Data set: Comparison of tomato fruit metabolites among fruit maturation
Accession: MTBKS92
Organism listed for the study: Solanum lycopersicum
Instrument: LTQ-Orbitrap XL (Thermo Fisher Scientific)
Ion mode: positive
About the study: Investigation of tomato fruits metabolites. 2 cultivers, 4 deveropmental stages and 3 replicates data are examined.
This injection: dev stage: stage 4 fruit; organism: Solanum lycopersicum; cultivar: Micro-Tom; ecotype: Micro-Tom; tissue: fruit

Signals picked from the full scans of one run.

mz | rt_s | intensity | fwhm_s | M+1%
235.185 | 2868 | 5.9e4 | 25 | -
167.013 | 2884 | 7.0e4 | 2112 | -
235.176 | 2885 | 4.6e4 | 26 | -
235.175 | 2893 | 6.1e4 | 8 | -
235.176 | 2927 | 4.9e4 | 32 | -
235.184 | 2957 | 7.0e4 | 24 | -
608.268 | 2967 | 1.5e5 | 1727 | -
235.177 | 2971 | 6.7e4 | 16 | -
235.175 | 2971 | 5.0e4 | 25 | -
235.185 | 2992 | 4.7e4 | 51 | 19
235.176 | 3008 | 5.1e4 | 59 | -
235.185 | 3025 | 7.9e4 | 18 | -
235.176 | 3041 | 5.5e4 | 16 | -
332.331 | 3043 | 4.7e4 | 22 | -
682.401 | 3065 | 5.4e4 | 18 | 39
247.118 | 3067 | 5.2e4 | 20 | -
355.284 | 3071 | 4.2e4 | 26 | 21
235.176 | 3073 | 5.4e4 | 51 | -
235.174 | 3073 | 4.2e4 | 50 | -
235.175 | 3130 | 5.2e4 | 22 | -
235.176 | 3134 | 6.4e4 | 26 | -
235.184 | 3148 | 7.5e4 | 16 | 12
722.505 | 3165 | 4.1e4 | 30 | 40
678.479 | 3165 | 4.0e4 | 35 | 37
732.547 | 3179 | 8.1e4 | 30 | 36
235.176 | 3179 | 4.1e4 | 16 | -
688.520 | 3189 | 1.6e5 | 30 | 32
644.494 | 3191 | 2.3e5 | 33 | -
645.498 | 3199 | 9.2e4 | 29 | -
600.468 | 3201 | 3.5e5 | 29 | 29
556.442 | 3207 | 3.8e5 | 29 | 32
283.175 | 3215 | 4.2e4 | 37 | -
468.389 | 3217 | 3.4e5 | 33 | 29
451.363 | 3218 | 3.9e4 | 31 | 23
239.149 | 3222 | 4.4e4 | 38 | -
424.363 | 3224 | 2.9e5 | 34 | 24
407.337 | 3224 | 5.9e4 | 34 | 24
336.311 | 3230 | 6.1e4 | 32 | -
363.310 | 3232 | 1.2e5 | 34 | 23
319.284 | 3232 | 6.1e4 | 34 | -
151.097 | 3232 | 5.9e4 | 38 | -
195.123 | 3234 | 5.7e4 | 40 | -
235.176 | 3234 | 5.0e4 | 50 | -
380.337 | 3236 | 1.3e5 | 34 | 22
235.185 | 3238 | 5.9e4 | 40 | -
504.324 | 3250 | 5.1e4 | 29 | 42
487.297 | 3254 | 4.0e4 | 23 | 25
235.175 | 3269 | 5.4e4 | 46 | -
235.177 | 3287 | 5.1e4 | 18 | -
242.248 | 3287 | 4.7e4 | 28 | 17
424.363 | 3295 | 1.9e5 | 32 | 24
407.337 | 3297 | 6.0e4 | 28 | 22
327.271 | 3297 | 4.3e4 | 272 | -
724.411 | 3299 | 1.1e5 | 22 | 40
363.310 | 3303 | 1.3e5 | 30 | 21
319.284 | 3303 | 1.2e5 | 32 | 18
380.337 | 3303 | 1.1e5 | 36 | 23
336.311 | 3309 | 8.9e4 | 28 | 20
235.176 | 3313 | 6.6e4 | 36 | -
275.258 | 3313 | 4.1e4 | 34 | 19
235.186 | 3321 | 5.7e4 | 26 | -
1101.696 | 3327 | 2.2e5 | 2818 | -
147.031 | 3327 | 1.2e5 | 2791 | -
235.184 | 3327 | 8.5e4 | 24 | -
254.248 | 3329 | 1.2e5 | 24 | 17
242.248 | 3357 | 4.0e4 | 20 | -
790.589 | 3363 | 1.2e5 | 34 | 36
336.326 | 3365 | 8.8e4 | 33 | 24
102.091 | 3375 | 3.8e5 | 14 | -
746.562 | 3377 | 2.8e5 | 37 | 39
704.542 | 3379 | 4.3e4 | 38 | -
685.510 | 3385 | 4.1e4 | 32 | 42
368.316 | 3390 | 4.2e4 | 32 | -
641.483 | 3396 | 5.9e4 | 34 | 32
235.175 | 3396 | 4.6e4 | 66 | -
679.439 | 3399 | 4.7e4 | 51 | 39
597.457 | 3406 | 7.3e4 | 38 | -
635.413 | 3414 | 6.1e4 | 52 | -
553.431 | 3416 | 8.5e4 | 35 | 30
371.228 | 3416 | 5.9e4 | 41 | 23
263.237 | 3421 | 7.8e4 | 20 | -
327.201 | 3422 | 1.0e5 | 35 | 19
591.387 | 3422 | 7.2e4 | 48 | -
547.361 | 3424 | 7.0e4 | 44 | 30
509.405 | 3426 | 9.5e4 | 36 | 29
283.175 | 3433 | 1.5e5 | 39 | 14
465.378 | 3433 | 1.1e5 | 39 | 31
102.091 | 3434 | 3.8e5 | 17 | -
503.334 | 3434 | 6.6e4 | 55 | -
239.149 | 3440 | 1.4e5 | 42 | 11
421.352 | 3445 | 2.0e5 | 37 | 24
466.410 | 3447 | 4.0e4 | 37 | 28
336.326 | 3449 | 2.5e5 | 28 | 28
459.308 | 3451 | 5.9e4 | 37 | -
195.123 | 3457 | 1.7e5 | 44 | -
102.091 | 3459 | 3.7e5 | 27 | -
422.384 | 3461 | 5.7e4 | 38 | 28
350.326 | 3463 | 2.5e5 | 37 | 20
333.300 | 3463 | 1.9e5 | 39 | -
151.097 | 3463 | 1.6e5 | 45 | 7
